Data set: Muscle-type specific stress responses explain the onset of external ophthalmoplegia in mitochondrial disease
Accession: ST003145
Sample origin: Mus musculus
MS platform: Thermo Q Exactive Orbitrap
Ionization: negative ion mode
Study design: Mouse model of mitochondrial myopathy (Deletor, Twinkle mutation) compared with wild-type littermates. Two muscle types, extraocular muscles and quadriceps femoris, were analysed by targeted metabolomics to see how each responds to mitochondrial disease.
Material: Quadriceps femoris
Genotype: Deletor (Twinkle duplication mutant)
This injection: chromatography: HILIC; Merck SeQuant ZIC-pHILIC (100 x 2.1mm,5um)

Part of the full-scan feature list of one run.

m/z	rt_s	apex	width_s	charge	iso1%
297.157	407	6.1e5	14	-	-
128.072	407	2.1e5	6	-	-
146.046	408	3.5e6	6	-	-
115.077	408	1.8e5	16	-	-
192.023	409	2.4e5	17	-	-
289.141	410	2.8e5	34	-	-
146.046	412	5.8e6	8	1	6
178.072	413	1.8e6	12	-	-
227.202	413	3.7e5	51	-	-
102.057	413	2.7e5	16	-	-
116.072	414	1.1e6	20	-	-
119.035	416	1.1e6	14	-	-
61.018	416	4.1e5	50	-	-
61.057	416	3.3e5	24	-	-
384.153	420	7.0e5	10	-	-
60.981	422	8.1e6	15	-	-
124.992	422	6.2e6	13	-	-
126.987	422	3.6e5	14	-	-
59.996	423	4.7e5	67	-	-
101.025	423	2.6e5	16	-	-
60.943	424	8.0e5	17	-	-
268.070	424	7.2e5	16	-	-
393.073	424	5.5e5	14	-	-
89.028	424	4.5e5	15	-	-
60.022	424	3.9e5	14	-	-
148.044	426	7.4e6	14	1	9
535.154	426	4.4e6	12	1	25
61.057	426	3.6e5	10	-	-
129.020	427	1.9e6	58	-	-
227.202	427	2.9e5	29	-	-
136.028	427	2.8e5	15	-	-
59.464	427	2.2e5	6	-	-
189.041	428	3.9e5	12	-	-
163.061	429	1.0e6	20	-	-
191.020	430	3.1e6	48	-	-
60.988	431	1.4e6	13	-	-
115.040	431	2.1e5	13	-	-
162.077	434	3.7e5	15	-	-
59.014	435	2.9e6	6	-	-
60.010	435	1.0e6	6	-	-
91.022	437	3.9e5	79	-	-
75.009	440	2.7e6	13	-	-
283.264	440	5.4e5	146	-	-
169.098	440	2.5e5	13	-	-
59.997	442	4.1e5	26	-	-
59.014	443	2.8e6	8	-	-
84.009	443	1.1e6	70	-	-
149.046	444	6.9e5	11	-	-
155.046	444	3.1e5	7	-	-
59.025	445	8.4e5	41	-	-
135.971	445	2.8e5	20	-	-
289.140	445	2.3e5	12	-	-
115.040	447	1.7e5	8	-	-
59.014	448	2.9e6	5	-	-
203.083	449	5.6e6	13	1	15
136.040	449	6.9e5	13	-	-
103.041	449	2.5e5	29	-	-
226.083	450	3.5e5	9	-	-
102.057	450	2.5e5	10	-	-
180.034	451	1.5e6	14	-	-
101.025	451	2.2e5	8	-	-
60.981	452	7.3e6	7	-	-
101.061	452	3.8e5	112	-	-
89.002	454	3.9e5	43	-	-
357.090	454	2.6e5	9	-	-
399.083	455	6.9e5	8	-	-
222.098	458	1.2e6	16	-	-
422.144	458	8.0e5	12	-	-
80.965	458	4.5e5	75	-	-
96.970	459	3.5e5	68	-	-
163.061	462	4.8e6	12	1	10
175.073	462	5.1e5	19	-	-
60.022	462	3.9e5	33	-	-
115.004	468	2.7e6	20	-	-
171.067	468	7.2e5	11	-	-
71.014	469	8.2e5	13	-	-
242.078	470	2.4e6	13	-	-
146.082	470	3.9e5	15	-	-
102.057	471	2.9e5	22	-	-
243.082	475	3.6e5	11	-	-
152.996	476	1.3e6	13	-	-
89.003	477	3.0e5	23	-	-
59.014	478	3.0e6	34	-	-
143.108	478	3.3e5	40	-	-
187.098	480	1.7e6	11	1	12
243.062	482	1.3e6	14	-	-
93.046	482	6.4e5	11	-	-
285.094	484	2.5e5	9	-	-
61.006	486	7.1e6	6	-	-
182.049	486	2.9e5	8	-	-
166.054	487	1.9e6	109	-	-
222.098	487	1.0e6	9	-	-
105.020	489	1.3e6	11	-	-
103.041	489	2.8e5	8	-	-
59.014	490	2.9e6	26	-	-
205.083	490	4.6e5	19	-	-
179.056	491	9.0e5	12	-	-
128.072	491	3.9e5	9	-	-
102.057	492	2.8e5	16	-	-
233.078	493	1.0e6	13	-	-
